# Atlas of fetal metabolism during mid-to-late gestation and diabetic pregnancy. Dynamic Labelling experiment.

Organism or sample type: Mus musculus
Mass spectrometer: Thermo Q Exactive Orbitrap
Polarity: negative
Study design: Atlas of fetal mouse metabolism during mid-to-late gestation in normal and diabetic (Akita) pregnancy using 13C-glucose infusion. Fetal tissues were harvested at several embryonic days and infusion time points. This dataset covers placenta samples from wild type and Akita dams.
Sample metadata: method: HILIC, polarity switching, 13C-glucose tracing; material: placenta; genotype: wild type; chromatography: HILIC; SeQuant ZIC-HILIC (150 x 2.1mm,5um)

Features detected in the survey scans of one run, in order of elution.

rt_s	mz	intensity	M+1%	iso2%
200	154.9972	6.6e4	-	-
200	173.0918	5.1e4	-	-
200	163.0169	4.0e4	-	-
200	223.1175	3.2e4	-	-
200	325.1064	2.8e4	-	-
200	400.1202	2.5e4	-	-
200	246.9915	2.4e4	-	-
200	226.0087	1.4e4	-	-
200	314.1348	1.0e4	-	-
204	200.0011	1.1e5	-	-
204	276.9307	9.8e4	-	-
204	132.0110	9.6e4	-	-
204	215.0662	6.3e4	18	-
204	275.9343	2.7e4	-	-
204	362.9979	2.4e4	-	-
204	379.9075	1.7e4	-	-
204	439.8743	1.6e4	-	-
204	257.0769	1.5e4	-	-
204	208.9846	1.3e4	-	-
204	218.0763	1.3e4	-	-
204	232.9968	1.2e4	-	-
204	166.0800	1.2e4	-	-
207	221.0291	7.3e4	-	-
207	180.0401	5.7e4	-	-
207	111.0550	4.6e4	-	-
207	211.0147	3.8e4	-	-
207	144.0288	3.4e4	-	-
207	215.1025	2.4e4	-	-
207	401.0551	1.7e4	-	-
207	207.0861	1.4e4	-	-
207	95.0237	1.1e4	-	-
207	200.1725	1.0e4	-	-
207	205.0640	1.0e4	-	-
210	143.0448	6.3e4	-	-
210	127.0386	3.8e4	-	-
210	380.9042	3.5e4	-	-
213	218.0912	1.8e4	-	-
213	163.9863	1.1e4	-	-
213	165.0544	1.1e4	-	-
213	121.0645	1.0e4	-	-
217	161.0077	1.6e5	-	-
217	379.0141	9.0e4	-	-
217	240.0842	6.9e4	-	-
217	146.0808	6.0e4	-	-
217	309.1117	3.2e4	-	-
217	370.9537	2.8e4	-	-
217	164.0009	2.3e4	-	-
217	298.9692	2.0e4	-	-
217	157.0103	1.8e4	-	-
217	94.9761	1.3e4	-	-
220	88.0390	1.4e5	-	-
220	353.0325	1.3e5	-	-
220	356.0281	9.8e4	-	-
220	328.1062	2.2e4	-	-
220	170.0192	2.1e4	-	-
220	210.9851	1.8e4	-	-
220	227.1641	9.5e3	-	-
223	180.0323	1.0e5	-	-
223	227.0913	9.8e4	-	-
223	175.0599	4.3e4	-	-
223	106.9794	2.7e4	-	-
223	235.0752	2.0e4	-	-
223	139.1113	2.0e4	-	-
223	281.1134	1.8e4	-	-
223	377.1044	1.8e4	-	-
223	261.0540	1.8e4	-	-
223	159.0841	1.6e4	-	-
223	306.0618	1.2e4	-	-
223	138.9861	1.1e4	-	-
226	166.0240	4.3e4	-	-
226	243.1340	3.6e4	-	-
226	166.0227	3.6e4	-	-
226	159.0285	3.4e4	-	-
226	167.0161	3.0e4	-	-
226	96.0077	2.4e4	-	-
226	210.0431	2.3e4	-	-
226	202.0709	2.3e4	-	-
226	107.0520	1.8e4	-	-
226	144.1015	1.6e4	-	-
226	100.0026	1.6e4	-	-
226	276.1013	1.5e4	-	-
226	336.3263	1.2e4	-	-
229	135.0437	1.1e5	-	-
229	199.0372	8.0e4	-	-
229	173.0442	6.6e4	-	-
229	392.1372	3.7e4	-	-
229	124.0059	3.3e4	-	-
229	251.0776	2.6e4	-	-
229	243.0800	1.6e4	-	-
229	78.9655	1.6e4	-	-
229	131.0337	1.2e4	-	-
232	193.0809	1.5e5	-	-
232	163.0387	1.1e5	-	-
232	253.1297	8.6e4	-	-
232	149.0545	7.4e4	-	-
232	257.9238	6.7e4	-	-
232	185.0555	4.3e4	-	-
232	298.1593	2.5e4	-	-
232	235.1329	1.5e4	-	-
232	154.0496	1.2e4	-	-
236	105.0454	2.0e5	8	-
236	203.1025	1.3e5	-	-
236	104.0419	1.1e5	-	-
236	215.1276	8.8e4	-	-
236	119.0487	3.7e4	-	-
236	316.1756	3.3e4	-	-
236	425.0124	2.9e4	-	-
239	158.0808	2.3e5	-	-
239	156.1015	2.1e5	-	-
239	178.0166	2.1e5	-	-
239	217.0513	1.2e5	-	-
239	89.0129	1.0e5	-	-
239	279.0671	7.4e4	-	-
239	288.0887	4.4e4	-	-
239	220.0614	3.4e4	-	-
239	265.0434	3.2e4	-	-
242	192.9967	2.3e5	16	-
242	245.0769	1.4e5	-	-
242	201.0562	1.3e5	-	-
242	341.0785	8.5e4	-	-
242	272.9883	7.2e4	-	-
242	408.1398	6.2e4	-	-
242	348.9517	5.8e4	-	-
242	258.0779	5.8e4	-	-
242	150.0215	5.4e4	-	-
242	351.1315	5.0e4	-	-
242	344.0886	4.8e4	-	-
242	84.0077	3.7e4	-	-
242	200.0599	3.1e4	-	-
242	372.9694	2.7e4	-	-
245	92.0368	2.4e5	-	-
245	89.0320	2.3e5	-	-
245	269.9782	2.2e5	-	-
245	243.0611	2.1e5	-	-
245	251.0586	1.2e5	-	-
245	74.0224	1.1e5	-	-
245	198.1123	8.9e4	-	-
245	296.0991	7.2e4	-	-
245	338.0360	6.7e4	-	-
245	120.0553	6.6e4	-	-
245	167.0526	4.9e4	-	-
245	123.0550	4.6e4	-	-
245	233.0825	4.4e4	-	-
245	110.0346	4.3e4	-	-
245	271.9736	4.2e4	-	-
245	135.0647	4.1e4	-	-
245	237.0044	3.7e4	-	-
248	350.1081	1.2e5	-	-
248	88.0107	1.1e5	-	-
248	196.0069	8.1e4	-	-
248	204.0665	5.3e4	-	-
248	188.0597	5.3e4	-	-
248	343.0938	4.6e4	-	-
248	274.9843	4.5e4	-	-
248	259.9199	4.5e4	-	-
248	202.0597	3.7e4	-	-
248	300.1111	3.7e4	-	-
248	133.0298	2.8e4	-	-
248	168.0804	2.8e4	-	-
248	260.9171	2.7e4	-	-
252	90.0174	2.4e5	-	-
252	288.9850	2.1e5	-	-
252	89.0133	2.1e5	-	-
252	157.0117	1.7e5	-	-
252	71.0124	1.6e5	-	-
252	92.0378	1.6e5	-	-
252	118.0292	1.3e5	-	-
252	279.0380	1.1e5	-	-
252	291.9953	9.6e4	-	-
252	93.0372	9.1e4	-	-
252	346.1180	8.3e4	-	-
252	324.0736	6.4e4	-	-
252	328.0442	6.1e4	-	-
252	192.0004	5.8e4	-	-
252	292.1392	4.8e4	-	-
252	112.9597	4.0e4	-	-
255	89.0279	2.2e5	-	-
255	73.0281	1.6e5	-	-
255	89.0335	1.5e5	-	-
255	244.1292	1.5e5	-	-
255	150.0116	1.2e5	-	-
255	294.0982	1.0e5	-	-
255	223.0381	9.0e4	-	-
255	114.0227	8.5e4	-	-
255	359.1233	7.0e4	-	-
255	262.0858	7.0e4	-	-
255	287.9888	6.3e4	-	-
255	205.0640	5.0e4	-	-
255	217.0339	3.5e4	-	-
255	168.0401	3.5e4	-	-
255	235.0813	3.3e4	-	-
255	281.0352	3.0e4	-	-
258	291.0883	2.1e5	-	-
258	202.0279	1.9e5	-	-
258	387.0759	1.4e5	-	-
258	227.0312	1.2e5	-	-
258	360.0702	9.4e4	-	-
258	298.9886	8.8e4	-	-
258	246.0561	7.0e4	-	-
258	301.9987	6.2e4	-	-
258	196.0639	6.0e4	-	-
258	237.0869	5.7e4	-	-
258	166.0068	4.8e4	-	-
258	136.0267	4.4e4	-	-
258	375.0215	4.0e4	-	-
258	185.1534	3.8e4	-	-
258	269.1022	3.0e4	-	-
261	230.1135	1.9e5	-	-
261	270.1008	7.3e4	-	-
261	130.0900	6.8e4	-	-
261	176.0702	6.2e4	-	-
261	415.1820	4.3e4	-	-
261	174.0758	4.1e4	-	-
261	159.0285	4.1e4	-	-
261	157.0756	3.8e4	-	-
261	229.0473	3.5e4	-	-
261	213.1848	2.6e4	-	-
261	251.1139	2.4e4	-	-
264	101.0230	1.6e5	-	-
264	229.0922	1.0e5	-	-
264	130.0402	8.7e4	-	-
264	113.0230	7.8e4	-	-
264	161.0440	7.3e4	-	-
264	144.9739	6.1e4	-	-
264	199.0712	3.4e4	-	-
264	142.9947	3.3e4	-	-
264	106.9794	2.6e4	-	-
264	243.1229	1.8e4	-	-
264	207.1378	1.3e4	-	-
268	103.0135	4.0e4	-	-
268	150.0159	2.8e4	-	-
268	231.0976	2.5e4	-	-
268	467.2227	1.3e4	-	-
271	179.0654	6.6e4	-	-
271	584.3013	3.6e4	-	-
271	586.3086	1.8e4	-	-
271	205.0898	1.8e4	-	-
271	124.0501	1.7e4	-	-
274	146.0597	2.3e5	-	-
274	322.1132	1.0e5	-	-
274	173.0917	8.0e4	-	-
274	253.0376	4.7e4	-	-
274	120.0553	3.4e4	-	-
274	166.0597	3.1e4	-	-
274	105.0444	2.8e4	-	-
274	177.0326	2.7e4	-	-
274	122.0709	2.5e4	-	-
274	281.1497	2.3e4	-	-
274	118.0648	2.3e4	-	-
274	110.0709	2.2e4	-	-
274	140.0815	1.8e4	-	-
274	81.0444	1.6e4	-	-
274	181.0857	1.5e4	-	-
277	144.0651	1.9e5	-	-
277	140.0703	1.6e5	-	-
277	176.0551	1.1e5	16	51
277	187.0837	1.0e5	-	-
277	128.0389	8.4e4	-	-
277	131.0829	7.3e4	-	-
277	308.1242	6.7e4	-	-
277	116.0652	5.6e4	-	-
277	175.0598	5.2e4	-	-
277	130.0924	5.1e4	-	-
277	128.0381	4.9e4	-	-
277	156.0116	4.4e4	-	-
277	116.0737	3.7e4	-	-
277	152.0471	3.2e4	-	-
277	130.0939	3.1e4	-	-
277	267.0341	2.5e4	-	-
277	310.1288	2.3e4	-	-
277	184.1074	2.2e4	-	-
277	169.0857	2.2e4	-	-
277	130.1019	1.6e4	-	-
277	153.0906	1.5e4	-	-
277	235.1328	1.2e4	-	-
280	155.0084	1.7e5	-	-
280	112.0219	9.4e4	-	-
280	154.0608	5.3e4	-	-
280	129.0309	4.7e4	-	-
280	334.0769	4.5e4	-	-
280	381.1867	4.2e4	-	-
280	202.0708	3.9e4	-	-
280	966.5794	3.8e4	48	39
280	229.1070	3.2e4	-	-
280	182.0479	3.2e4	-	-
280	113.0253	3.0e4	-	-
280	115.0863	2.9e4	-	-
280	265.0933	2.4e4	-	-
280	155.0812	2.2e4	-	-
280	132.0472	2.2e4	-	-
280	269.2478	2.0e4	-	-
280	144.1096	2.0e4	-	-
280	247.1653	1.9e4	-	-
280	143.0448	1.8e4	-	-
280	330.1664	1.7e4	-	-
280	122.0233	1.6e4	-	-
280	311.1679	1.5e4	-	-
280	130.0700	1.5e4	-	-
283	264.1080	1.2e5	-	-
283	270.0828	1.1e5	25	30
283	158.1172	9.3e4	-	-
283	215.1025	8.0e4	-	-
283	126.9036	6.1e4	-	-
283	849.5015	5.6e4	46	-
283	268.0697	4.6e4	-	-
283	732.4230	3.9e4	-	-
283	498.2650	3.8e4	-	-
283	253.0490	3.8e4	-	-
283	267.0578	3.4e4	-	-
283	307.1035	3.2e4	-	-
283	267.0863	2.7e4	-	-
283	220.1179	2.7e4	-	-
283	266.1148	2.6e4	-	-
283	169.0604	2.3e4	-	-
283	116.0774	2.3e4	-	-
283	160.1239	2.1e4	-	-
283	266.0886	2.0e4	-	-
283	176.0915	2.0e4	-	-
283	185.1169	1.8e4	-	-
283	396.1874	1.6e4	-	-
283	197.0918	1.5e4	-	-
283	107.0430	1.5e4	-	-
286	201.1120	2.1e5	12	17
286	384.1513	6.9e4	-	-
286	139.0498	5.5e4	-	-
286	82.0284	5.1e4	-	-
286	201.0869	5.1e4	-	-
286	615.3433	4.2e4	38	-
286	215.0914	4.1e4	-	-
286	148.0352	3.9e4	-	-
286	116.0758	3.6e4	-	-
286	281.0881	3.1e4	-	-
286	121.0506	2.7e4	-	-
286	241.1071	2.7e4	-	-
286	470.1874	2.6e4	-	-
286	162.0758	2.5e4	-	-
286	116.0643	2.4e4	-	-
286	411.1257	2.1e4	-	-
286	116.9581	2.0e4	-	-
286	107.0236	1.9e4	-	-
286	133.0504	1.8e4	-	-
286	190.0811	1.7e4	-	-
286	143.0811	1.7e4	-	-
286	141.0736	1.5e4	-	-
286	198.0778	1.5e4	-	-
286	125.0593	1.5e4	-	-
286	121.0393	1.4e4	-	-
286	223.1077	1.2e4	-	-
286	181.0605	1.2e4	-	-
290	88.0390	2.0e5	-	-
290	126.0182	1.5e5	-	-
290	144.0288	1.4e5	-	-
290	185.0918	8.4e4	-	-
290	118.0495	8.1e4	-	-
290	134.0808	6.5e4	-	-
290	86.0233	6.3e4	-	-
290	295.1498	6.0e4	-	-
290	128.0702	4.6e4	-	-
290	325.1129	4.6e4	-	-
290	70.0284	4.5e4	-	-
290	117.0673	4.2e4	-	-
290	182.0116	3.3e4	-	-
290	141.0907	3.2e4	-	-
290	168.0402	3.2e4	-	-
290	212.0585	3.1e4	-	-
290	211.1076	2.7e4	-	-
290	137.0229	2.2e4	-	-
290	191.0004	2.2e4	-	-
290	240.1425	2.1e4	-	-
290	283.1324	2.0e4	-	-
290	224.0819	1.4e4	-	-
293	253.0183	2.4e5	-	-
293	100.0390	2.0e5	-	-
293	880.5434	1.6e5	40	11
293	322.0590	1.6e5	13	-
293	298.0955	1.5e5	-	-
293	104.0339	1.4e5	-	-
293	763.4646	1.4e5	28	-
293	84.0441	1.2e5	-	-
293	127.0498	1.0e5	-	-
293	265.1220	8.2e4	-	-
293	646.3860	7.8e4	26	-
293	529.3070	7.7e4	33	-
293	997.6222	5.8e4	44	-
293	157.0968	5.7e4	-	-
293	235.0075	4.7e4	-	-
293	226.1073	3.1e4	-	-
293	230.1024	2.9e4	-	-
293	441.2412	2.7e4	-	-
293	244.1181	2.7e4	-	-
293	312.1113	2.5e4	-	-
293	245.1021	2.3e4	-	-
293	176.0374	2.3e4	-	-
293	310.0954	2.2e4	-	-
293	289.0548	2.2e4	-	-
293	136.0502	2.2e4	-	-
293	149.0392	2.0e4	-	-
293	262.1440	1.8e4	-	-
293	199.1327	1.7e4	-	-
293	434.2105	1.7e4	-	-
